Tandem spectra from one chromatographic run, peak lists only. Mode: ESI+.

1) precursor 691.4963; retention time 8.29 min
131.1069 5
177.0885 100
184.0738 4
193.1199 66
207.0991 26
223.1303 78
239.1614 4
253.1408 30
265.1775 5
269.1723 15
295.1880 17
481.2549 5

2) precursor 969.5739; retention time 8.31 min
347.0945 2
615.2592 7
659.3596 11
713.3339 9
747.4089 2
843.4690 2
871.5031 49
883.5008 10
911.5314 3
923.5306 12
951.5674 4
969.5724 100

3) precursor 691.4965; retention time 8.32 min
177.0884 90
193.1198 68
207.0990 32
223.1303 100
239.1622 5
253.1408 29
265.1774 7
269.1722 14
295.1878 27
341.2298 7

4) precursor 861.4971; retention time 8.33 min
243.0842 31
301.0897 45
315.1045 36
371.1680 42
373.1095 30
385.1817 33
441.2124 56
465.2062 40
505.2419 41
513.2282 31
533.2750 51
551.2853 62
593.2949 44
623.3314 41
625.3173 50
647.3478 41
648.3495 28
662.3989 26
665.3498 100
677.3702 31
691.4006 26
705.3820 81
717.3915 35
735.3940 42
757.4158 31
775.4255 94
815.4547 69
861.4963 36

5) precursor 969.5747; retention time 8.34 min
615.2629 15
659.3643 10
713.3333 5
843.4703 5
871.5025 95
969.5739 100

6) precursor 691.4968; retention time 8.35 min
131.1070 5
177.0885 100
184.0735 8
193.1198 66
207.0991 28
223.1303 82
239.1622 4
253.1409 19
265.1766 5
269.1723 8
295.1880 20
481.2567 6

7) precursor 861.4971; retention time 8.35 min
243.0843 19
315.1049 19
425.1747 40
463.2325 19
465.2053 37
481.2416 19
505.2415 34
533.2725 34
551.2859 43
585.2888 21
607.3130 20
625.3190 76
647.3453 26
649.3190 44
665.3521 36
687.3751 25
689.3500 63
691.4040 26
705.3863 27
717.3812 46
729.3817 96
735.3935 59
745.4095 37
757.4149 39
769.4216 30
775.4231 100
815.4551 89
861.4971 27

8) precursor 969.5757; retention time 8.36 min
615.2631 15
659.3617 10
843.4691 5
871.5029 100
969.5743 93

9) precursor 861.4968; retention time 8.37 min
243.0843 11
315.1056 7
373.1111 9
425.1776 46
465.2088 13
481.2419 9
497.1983 9
505.2410 24
533.2705 17
551.2820 19
607.3152 11
609.2875 11
625.3213 11
647.3411 17
649.3197 100
665.3468 38
689.3513 75
691.4025 21
717.3834 39
729.3852 20
735.3918 62
745.4155 12
757.4202 9
769.4158 26
775.4208 40
797.4533 13
815.4545 61
861.5065 26

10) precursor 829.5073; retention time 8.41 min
185.0422 18
301.0897 25
315.1049 15
371.1679 20
373.1111 20
385.1835 28
425.2151 17
483.3444 18
497.2389 12
519.2933 100
533.2713 15
551.2835 22
578.3072 34
591.3145 49
605.3298 19
633.3607 14
647.3768 37
661.3929 18
662.3992 17
691.4036 21
701.4220 25
702.4317 50
719.4355 16
731.4340 13
734.4250 12
743.4351 21
811.4957 50
829.5074 80

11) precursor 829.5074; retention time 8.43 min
185.0419 17
301.0898 25
371.1672 22
373.1114 23
385.1842 27
425.2149 24
429.1726 17
483.3441 14
519.2927 100
533.2729 20
551.2812 22
553.2975 12
578.3046 37
591.3154 54
605.3295 19
633.3607 17
647.3784 31
661.3947 19
662.3978 18
691.4025 18
701.4215 24
702.4319 56
719.4330 19
731.4316 13
734.4202 14
743.4346 46
811.4958 43
829.5069 81

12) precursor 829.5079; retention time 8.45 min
184.0737 14
185.0421 13
243.0843 9
301.0898 11
315.1062 9
333.2034 9
371.1689 13
373.1113 8
425.2135 16
469.3309 8
519.2933 75
523.3735 9
533.2730 8
535.2908 8
551.2850 21
578.3036 11
591.3151 31
605.3281 8
633.3618 10
647.3788 28
701.4218 24
702.4333 36
719.4315 12
731.4351 15
743.4347 100
783.4648 8
811.4945 34
829.5070 80

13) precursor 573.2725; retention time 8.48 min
71.0862 4
155.0104 17
313.2738 100
340.0980 4
397.1689 23
527.2690 89

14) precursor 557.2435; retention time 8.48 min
51.9952 5
59.9592 4
122.1655 5
150.0150 5
150.0785 5
155.0105 26
156.0141 6
157.0145 6
186.8923 6
262.8997 5
313.2747 11
315.2791 9
341.1062 8
397.1700 18
453.1953 100
511.2371 76
557.2425 16

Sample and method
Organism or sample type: Ratibida pinnata
Mass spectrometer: Orbitrap Fusion
Material: flower
Setting: botanical garden, adult live plants
Title: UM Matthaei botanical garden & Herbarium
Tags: Plant peptides
MassIVE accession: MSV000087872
